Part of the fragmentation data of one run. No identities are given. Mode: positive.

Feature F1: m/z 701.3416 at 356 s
m/z | height
184.073 | 100
666.519 | 99
385.344 | 20
339.292 | 20
310.220 | 20
666.500 | 19
369.354 | 19
550.415 | 14
250.166 | 9
383.334 | 8
135.094 | 8
340.276 | 8
683.552 | 8
384.319 | 6
666.549 | 4
648.528 | 4

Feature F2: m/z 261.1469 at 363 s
m/z | height
98.976 | 100
99.980 | 34
158.991 | 28
201.023 | 28
140.000 | 25
160.041 | 22
160.004 | 22
56.968 | 20
201.094 | 19
177.005 | 14
159.032 | 10
141.042 | 9
67.058 | 9
220.047 | 8
200.072 | 7
116.985 | 7
57.072 | 4

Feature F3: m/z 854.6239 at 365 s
m/z | height
836.614 | 100
184.073 | 19
671.502 | 8
795.489 | 4

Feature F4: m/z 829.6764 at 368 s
m/z | height
770.479 | 100
646.487 | 79
645.485 | 13
624.505 | 8
769.484 | 8
184.074 | 5

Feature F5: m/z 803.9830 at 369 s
m/z | height
783.576 | 100
782.567 | 77
184.074 | 47
784.579 | 33
413.265 | 6
185.078 | 5
621.468 | 5
369.354 | 4
785.562 | 4
785.596 | 4
783.619 | 3

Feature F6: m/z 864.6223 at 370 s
m/z | height
806.568 | 100
864.618 | 19
184.074 | 11

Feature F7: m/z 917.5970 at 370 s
m/z | height
917.597 | 100
799.510 | 46
219.172 | 22
743.447 | 11
564.345 | 10
857.524 | 6
184.075 | 5
581.332 | 3
686.374 | 3
799.548 | 3
900.515 | 3
806.573 | 3
217.157 | 3
687.381 | 3
163.112 | 3
234.165 | 3
859.591 | 3
784.562 | 2
732.491 | 2
630.324 | 2
743.493 | 2
319.239 | 2

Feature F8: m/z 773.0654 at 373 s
m/z | height
369.351 | 100
184.073 | 68
739.571 | 44
717.587 | 41
770.566 | 28
758.563 | 27
773.069 | 25
351.215 | 18
740.577 | 15
370.354 | 13
680.487 | 12
769.493 | 11
701.541 | 11
719.563 | 11
645.495 | 10
737.579 | 10
185.077 | 9
744.551 | 9
745.561 | 9
333.200 | 8
680.515 | 8
718.595 | 8

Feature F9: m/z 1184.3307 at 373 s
m/z | height
804.552 | 100
1184.333 | 83
782.570 | 67
758.569 | 15
805.549 | 13
780.549 | 10
718.589 | 7
806.572 | 7
783.567 | 7
793.592 | 7
184.074 | 7
717.596 | 6
745.469 | 6
828.533 | 5
770.566 | 4
621.484 | 4
781.537 | 4
828.581 | 3
719.583 | 3

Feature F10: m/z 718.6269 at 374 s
m/z | height
184.073 | 100
185.076 | 32
700.580 | 8
716.280 | 5
125.000 | 4

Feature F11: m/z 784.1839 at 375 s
m/z | height
184.073 | 100
185.076 | 23
186.077 | 5
125.000 | 4

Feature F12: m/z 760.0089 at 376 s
m/z | height
184.073 | 100
185.076 | 36
757.137 | 12
125.000 | 9
184.962 | 4
86.098 | 4

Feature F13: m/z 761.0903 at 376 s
m/z | height
184.074 | 100
185.076 | 33
186.078 | 14
125.000 | 4

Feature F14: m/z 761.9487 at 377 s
m/z | height
184.074 | 100
185.077 | 44
186.078 | 34
759.136 | 6
187.081 | 4
125.000 | 3
758.568 | 3

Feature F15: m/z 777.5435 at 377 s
m/z | height
777.544 | 100
502.328 | 14
478.330 | 12
575.504 | 6
649.422 | 5
758.569 | 4
737.446 | 3
759.575 | 3
637.425 | 2
761.575 | 2
184.074 | 1
760.582 | 1
762.591 | 1
664.262 | 1
443.258 | 1
772.518 | 1
521.295 | 1
478.259 | 1
503.328 | 1
502.256 | 1
664.284 | 1
319.196 | 1

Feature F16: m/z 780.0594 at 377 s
m/z | height
759.572 | 100
758.569 | 78
184.073 | 48
760.575 | 44
185.076 | 6
721.474 | 4

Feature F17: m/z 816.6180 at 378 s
m/z | height
758.569 | 100
816.620 | 21
184.073 | 14

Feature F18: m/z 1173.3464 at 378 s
m/z | height
782.569 | 100
1173.342 | 69
758.567 | 52
780.556 | 44
830.566 | 26
783.572 | 20
804.553 | 18
808.585 | 16
759.573 | 15
805.551 | 14
806.558 | 10
184.073 | 9
781.558 | 9
806.581 | 6
809.593 | 4
760.569 | 4
785.566 | 4
807.583 | 3
784.564 | 3
796.598 | 3

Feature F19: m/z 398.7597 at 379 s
m/z | height
319.195 | 100
398.764 | 25
337.207 | 20
295.195 | 8
163.019 | 5
313.202 | 4

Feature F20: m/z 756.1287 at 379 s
m/z | height
184.074 | 100
367.332 | 15
369.359 | 12
368.344 | 12
185.072 | 8
370.354 | 7
720.561 | 6
86.097 | 5
335.222 | 5
371.372 | 4
736.581 | 4
702.556 | 4
581.547 | 3

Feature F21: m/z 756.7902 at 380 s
m/z | height
184.073 | 100
369.351 | 33
370.351 | 10
185.078 | 8
703.556 | 8
335.228 | 7
371.357 | 6
685.550 | 6
367.333 | 6
721.581 | 3

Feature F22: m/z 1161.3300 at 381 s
m/z | height
758.572 | 100
782.564 | 95
1161.343 | 80
780.547 | 41
759.569 | 27
806.562 | 26
781.556 | 21
783.574 | 20
784.585 | 15
184.073 | 14
804.547 | 11
805.556 | 7
808.582 | 5
760.573 | 4
785.584 | 4
807.566 | 4
721.493 | 3

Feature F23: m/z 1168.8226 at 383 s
m/z | height
759.573 | 100
758.568 | 88
784.582 | 88
785.586 | 75
1168.825 | 55
760.575 | 51
786.592 | 26
184.074 | 17
808.585 | 17
809.588 | 15
761.570 | 12
783.573 | 7
782.565 | 6
810.583 | 4
787.593 | 3
1151.847 | 3

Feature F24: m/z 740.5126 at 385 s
m/z | height
599.501 | 100
740.523 | 91
723.414 | 65
313.273 | 10
667.352 | 7
629.376 | 6
171.081 | 6
573.312 | 5
681.504 | 4
369.349 | 4

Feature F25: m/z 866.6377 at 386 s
m/z | height
808.583 | 100
866.638 | 34
184.073 | 10
848.655 | 5

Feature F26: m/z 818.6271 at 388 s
m/z | height
760.570 | 100
184.073 | 37
784.577 | 30
785.581 | 29
759.499 | 15
759.570 | 14
806.560 | 9
635.496 | 9
810.588 | 6
780.542 | 6
731.590 | 5
809.584 | 5
580.531 | 4
185.077 | 4
808.584 | 4
369.358 | 3

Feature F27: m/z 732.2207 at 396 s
m/z | height
184.073 | 100
185.076 | 12
714.596 | 3

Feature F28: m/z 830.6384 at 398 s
m/z | height
772.580 | 100
830.636 | 38
184.074 | 14
771.491 | 6
647.497 | 4
813.557 | 4
219.175 | 3

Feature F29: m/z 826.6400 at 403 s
m/z | height
768.585 | 100
766.592 | 54
808.583 | 32
184.073 | 21
707.527 | 4

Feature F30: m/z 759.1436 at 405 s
m/z | height
184.073 | 100
185.076 | 9

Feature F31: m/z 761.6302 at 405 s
m/z | height
184.073 | 100
185.076 | 43
759.145 | 18
125.000 | 7
497.343 | 3
86.098 | 3

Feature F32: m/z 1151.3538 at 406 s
m/z | height
760.584 | 100
782.562 | 99
1151.364 | 69
761.588 | 19
783.569 | 11
184.072 | 10
794.605 | 8
760.625 | 7
761.565 | 6
723.490 | 5

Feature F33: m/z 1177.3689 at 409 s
m/z | height
760.581 | 100
834.598 | 49
1177.366 | 26
761.587 | 15
835.604 | 7
184.072 | 7
782.566 | 7
810.596 | 6
786.598 | 6
783.568 | 5
832.577 | 4
787.600 | 4
811.602 | 3
833.585 | 3

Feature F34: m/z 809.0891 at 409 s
m/z | height
184.073 | 100
788.606 | 30
787.606 | 26
786.602 | 22
783.576 | 12
789.618 | 11
749.503 | 10
625.521 | 8
761.596 | 7
790.615 | 6
809.082 | 6
782.618 | 5
673.528 | 5
750.520 | 5
789.591 | 4
761.562 | 4
806.996 | 4
185.077 | 4
799.519 | 3

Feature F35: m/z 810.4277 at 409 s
m/z | height
184.073 | 100
807.997 | 31
524.369 | 9
125.000 | 9
184.962 | 7
526.326 | 4
185.070 | 4
184.850 | 4
86.098 | 3

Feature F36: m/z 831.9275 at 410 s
m/z | height
811.603 | 100
810.599 | 96
184.073 | 47
812.609 | 20
185.077 | 4
649.515 | 3

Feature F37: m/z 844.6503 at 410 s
m/z | height
786.599 | 100
844.642 | 28
184.072 | 13
834.609 | 6

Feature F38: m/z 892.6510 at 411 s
m/z | height
834.597 | 100
892.662 | 23
184.072 | 8
874.664 | 4
526.324 | 3

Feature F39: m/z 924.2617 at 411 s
m/z | height
924.269 | 100
371.100 | 32
355.071 | 22
429.097 | 19
445.123 | 11
889.239 | 9
281.049 | 6
526.334 | 6
519.139 | 5
341.017 | 3
864.504 | 3
837.601 | 3
299.062 | 2
651.142 | 2
836.604 | 2
184.070 | 2
831.079 | 1
811.607 | 1
267.008 | 1
325.038 | 1
297.014 | 1
507.360 | 1

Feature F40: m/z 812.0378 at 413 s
m/z | height
184.073 | 100
185.076 | 34
808.995 | 11
125.001 | 8
86.098 | 3

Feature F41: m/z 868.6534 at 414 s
m/z | height
810.598 | 100
868.650 | 21
184.073 | 10

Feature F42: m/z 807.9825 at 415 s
m/z | height
787.599 | 100
786.597 | 93
184.073 | 39
788.603 | 25
185.075 | 5

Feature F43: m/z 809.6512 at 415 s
m/z | height
809.645 | 100
184.073 | 36
786.596 | 6
750.507 | 6
626.518 | 3
787.601 | 2
791.635 | 1
788.602 | 1
749.505 | 1
625.513 | 1
789.607 | 1

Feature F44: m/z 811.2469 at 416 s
m/z | height
184.073 | 100
185.076 | 25
808.993 | 10
125.000 | 6

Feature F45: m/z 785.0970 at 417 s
m/z | height
184.073 | 100
760.582 | 9
185.078 | 8
397.388 | 8
369.348 | 7
782.569 | 6
125.003 | 5
783.591 | 3

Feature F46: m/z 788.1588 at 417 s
m/z | height
184.073 | 100
185.076 | 28
186.078 | 5
125.000 | 5

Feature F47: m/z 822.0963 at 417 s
m/z | height
184.074 | 100
810.593 | 79
811.603 | 79
788.609 | 62
787.607 | 58
786.597 | 33
789.606 | 32
812.613 | 23
813.611 | 20
808.577 | 15
185.074 | 14
773.508 | 13
649.512 | 11
815.620 | 8
526.333 | 8
812.572 | 7
650.511 | 7
814.630 | 7
506.351 | 6
790.603 | 6
186.078 | 5
774.500 | 5

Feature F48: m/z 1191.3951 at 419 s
m/z | height
786.599 | 100
810.599 | 49
787.602 | 23
1191.388 | 13
809.582 | 9
808.581 | 8
811.605 | 7
184.073 | 7
788.608 | 3

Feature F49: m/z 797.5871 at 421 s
m/z | height
184.073 | 100
786.597 | 82
749.505 | 10
787.598 | 10
788.605 | 8
625.514 | 7
789.609 | 5
502.328 | 4
790.606 | 3
779.635 | 3
185.077 | 3

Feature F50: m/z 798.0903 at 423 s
m/z | height
184.073 | 100
787.600 | 35
786.602 | 33
798.083 | 20
749.507 | 6
185.075 | 5
502.328 | 4
625.517 | 4
391.283 | 3
750.498 | 3

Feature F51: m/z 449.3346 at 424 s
m/z | height
449.337 | 100
59.063 | 95
406.368 | 11
407.378 | 9
250.210 | 4

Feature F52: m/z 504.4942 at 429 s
m/z | height
252.267 | 100
151.097 | 78
319.281 | 26
407.329 | 24
89.061 | 22
133.085 | 16
370.348 | 15
487.477 | 13
371.248 | 8
369.359 | 4

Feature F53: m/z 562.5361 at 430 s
m/z | height
517.460 | 100
562.540 | 76
527.447 | 41
195.124 | 23
201.090 | 7
363.311 | 6
133.085 | 5
159.079 | 5
377.328 | 4

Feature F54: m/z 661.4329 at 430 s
m/z | height
661.435 | 100
549.315 | 18
605.391 | 15
605.370 | 13
493.244 | 6
493.265 | 3
549.348 | 2
383.322 | 1

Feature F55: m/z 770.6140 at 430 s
m/z | height
770.604 | 100
369.351 | 29
184.072 | 17
762.601 | 5
703.569 | 3
629.543 | 3
335.221 | 2
603.471 | 2
370.355 | 1
760.600 | 1
367.334 | 1
735.563 | 1

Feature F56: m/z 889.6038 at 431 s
m/z | height
799.510 | 100
889.610 | 93
219.174 | 49
686.380 | 23
743.446 | 17
798.515 | 13
362.170 | 12
524.276 | 11
742.447 | 11
525.284 | 11
788.619 | 10
564.345 | 8
580.343 | 7
581.345 | 6
363.178 | 5
686.409 | 4
163.111 | 4
346.177 | 4
648.311 | 4
203.145 | 3
704.394 | 3
687.397 | 3

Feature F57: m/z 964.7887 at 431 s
m/z | height
574.515 | 100
964.793 | 73
413.267 | 18
860.591 | 5
689.065 | 4

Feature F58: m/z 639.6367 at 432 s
m/z | height
639.641 | 100
88.113 | 45
534.524 | 28
622.320 | 20
622.409 | 13
264.265 | 12
510.190 | 8
552.538 | 8
622.299 | 7
566.359 | 5
454.119 | 3
566.255 | 3
509.193 | 3
223.059 | 2
566.287 | 2
509.178 | 2
566.235 | 1

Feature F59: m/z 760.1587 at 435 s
m/z | height
184.073 | 100
185.077 | 4

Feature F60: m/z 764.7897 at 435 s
m/z | height
184.074 | 100
185.076 | 38
186.078 | 16
762.151 | 7
125.000 | 3

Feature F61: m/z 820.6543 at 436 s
m/z | height
762.600 | 100
184.073 | 16

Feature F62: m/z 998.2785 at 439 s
m/z | height
998.288 | 100
371.103 | 18
355.070 | 14
445.118 | 11
429.087 | 11
963.261 | 10
503.106 | 6
945.699 | 5
281.051 | 4
341.022 | 4
184.074 | 3
593.150 | 2
519.132 | 2
811.602 | 1
947.227 | 1
223.060 | 1
619.469 | 1
285.013 | 1
299.065 | 1
267.002 | 1
297.084 | 1
810.594 | 1

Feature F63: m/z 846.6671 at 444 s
m/z | height
788.611 | 100
184.073 | 10

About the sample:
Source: Rattus norvegicus
Method: reversed phase LC-QTOF
Time: 52 weeks of diet
Feeding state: Fast
Treatment: caloric restriction 40%
Genotype: high capacity runner
Material: plasma
Data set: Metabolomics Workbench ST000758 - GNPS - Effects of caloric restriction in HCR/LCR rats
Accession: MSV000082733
